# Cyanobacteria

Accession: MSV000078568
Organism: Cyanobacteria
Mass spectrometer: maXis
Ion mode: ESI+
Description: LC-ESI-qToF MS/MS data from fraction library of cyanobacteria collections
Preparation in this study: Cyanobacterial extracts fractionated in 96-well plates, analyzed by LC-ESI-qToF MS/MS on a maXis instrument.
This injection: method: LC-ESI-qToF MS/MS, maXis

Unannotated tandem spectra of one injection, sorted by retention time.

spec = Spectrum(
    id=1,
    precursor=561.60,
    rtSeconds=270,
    data={561.52: 76, 561.40: 1000, 559.51: 71, 527.32: 80, 502.35: 76, 480.18: 66, 424.89: 80, 422.94: 71, 419.18: 66, 363.18: 70, 356.91: 81, 349.17: 71, 271.16: 64, 265.13: 81, 236.13: 71, 235.13: 125, 199.10: 66, 179.03: 68}
)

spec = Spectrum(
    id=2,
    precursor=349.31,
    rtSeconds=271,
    data={349.18: 1000, 347.19: 49, 347.17: 48, 330.94: 73, 330.32: 49, 329.91: 49, 318.17: 46, 271.32: 48, 270.32: 203, 261.17: 49, 249.11: 54, 236.92: 47, 230.11: 55, 215.10: 53, 159.58: 47, 116.81: 46, 112.07: 48, 101.00: 45}
)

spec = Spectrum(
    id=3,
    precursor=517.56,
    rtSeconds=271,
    data={517.37: 1000, 508.86: 71, 470.83: 64, 443.16: 77, 428.47: 62, 407.81: 53, 385.19: 61, 384.14: 61, 371.16: 83, 370.22: 61, 360.20: 53, 357.84: 53, 270.32: 54, 264.93: 55, 255.12: 69, 169.08: 57, 106.95: 55, 61.24: 69}
)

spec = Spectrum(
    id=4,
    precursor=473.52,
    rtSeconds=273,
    data={473.34: 1000, 451.14: 47, 409.74: 54, 404.29: 64, 389.09: 53, 361.33: 53, 350.18: 47, 298.93: 53, 297.24: 54, 270.98: 51, 218.08: 53, 216.09: 47, 200.95: 85, 172.86: 53, 165.09: 57, 161.03: 46, 158.96: 72, 100.17: 46}
)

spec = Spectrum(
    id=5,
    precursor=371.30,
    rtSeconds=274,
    data={371.26: 85, 371.21: 76, 371.16: 1000, 369.37: 45, 369.24: 102, 350.69: 48, 347.32: 43, 345.21: 42, 327.12: 49, 317.32: 44, 305.17: 42, 302.17: 43, 291.19: 45, 288.92: 47, 212.59: 46, 152.12: 54, 127.15: 48, 126.48: 55}
)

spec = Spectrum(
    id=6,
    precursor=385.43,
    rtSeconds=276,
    data={385.29: 1000, 385.24: 60, 385.17: 50, 383.27: 53, 383.21: 63, 365.14: 49, 344.75: 67, 326.10: 60, 323.20: 91, 312.32: 49, 309.20: 120, 259.13: 61, 251.13: 63, 219.10: 98, 207.09: 51, 158.96: 57, 147.07: 49, 123.03: 55}
)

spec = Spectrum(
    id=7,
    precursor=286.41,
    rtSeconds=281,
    data={286.31: 1000, 284.69: 68, 284.33: 317, 268.30: 70, 267.21: 71, 253.40: 66, 252.87: 83, 249.24: 68, 235.84: 87, 220.93: 66, 218.60: 83, 200.14: 92, 187.65: 70, 170.88: 74, 167.18: 71, 153.32: 68, 150.94: 73, 111.54: 73}
)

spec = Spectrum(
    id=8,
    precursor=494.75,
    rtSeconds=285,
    data={494.56: 1000, 492.33: 71, 451.17: 68, 419.11: 63, 409.01: 67, 396.87: 68, 362.92: 111, 341.20: 77, 294.93: 71, 290.92: 67, 288.92: 173, 261.14: 65, 226.95: 249, 219.95: 63, 158.96: 108, 146.04: 79, 123.83: 68, 111.22: 76}
)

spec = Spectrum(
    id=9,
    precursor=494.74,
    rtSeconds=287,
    data={495.12: 74, 495.01: 74, 494.64: 74, 494.56: 1000, 491.29: 74, 475.33: 61, 424.91: 51, 419.23: 59, 386.17: 91, 360.24: 74, 294.94: 61, 292.08: 59, 288.92: 145, 226.95: 171, 201.85: 59, 176.13: 68, 173.07: 74, 158.97: 69}
)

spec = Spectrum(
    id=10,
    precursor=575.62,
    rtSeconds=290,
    data={575.41: 1000, 573.41: 63, 573.25: 99, 563.32: 72, 537.06: 56, 511.85: 72, 510.99: 70, 510.15: 67, 457.18: 59, 447.90: 91, 395.39: 59, 386.18: 56, 317.13: 59, 306.90: 95, 268.96: 74, 226.95: 122, 220.93: 60, 158.96: 68}
)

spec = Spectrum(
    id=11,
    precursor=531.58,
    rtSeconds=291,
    data={531.46: 98, 531.39: 1000, 527.23: 87, 492.18: 104, 491.09: 87, 483.55: 123, 452.25: 102, 432.24: 108, 423.22: 85, 397.27: 100, 326.89: 89, 283.12: 85, 214.16: 127, 202.10: 119, 158.96: 85, 149.06: 91, 135.05: 87, 116.12: 91}
)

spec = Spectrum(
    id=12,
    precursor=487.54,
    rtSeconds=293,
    data={487.36: 1000, 485.97: 75, 485.20: 78, 485.11: 85, 442.26: 89, 442.19: 122, 441.21: 75, 419.17: 82, 416.99: 83, 412.83: 78, 374.90: 76, 373.22: 97, 358.21: 92, 332.53: 89, 301.16: 80, 292.17: 83, 288.92: 83, 212.90: 104}
)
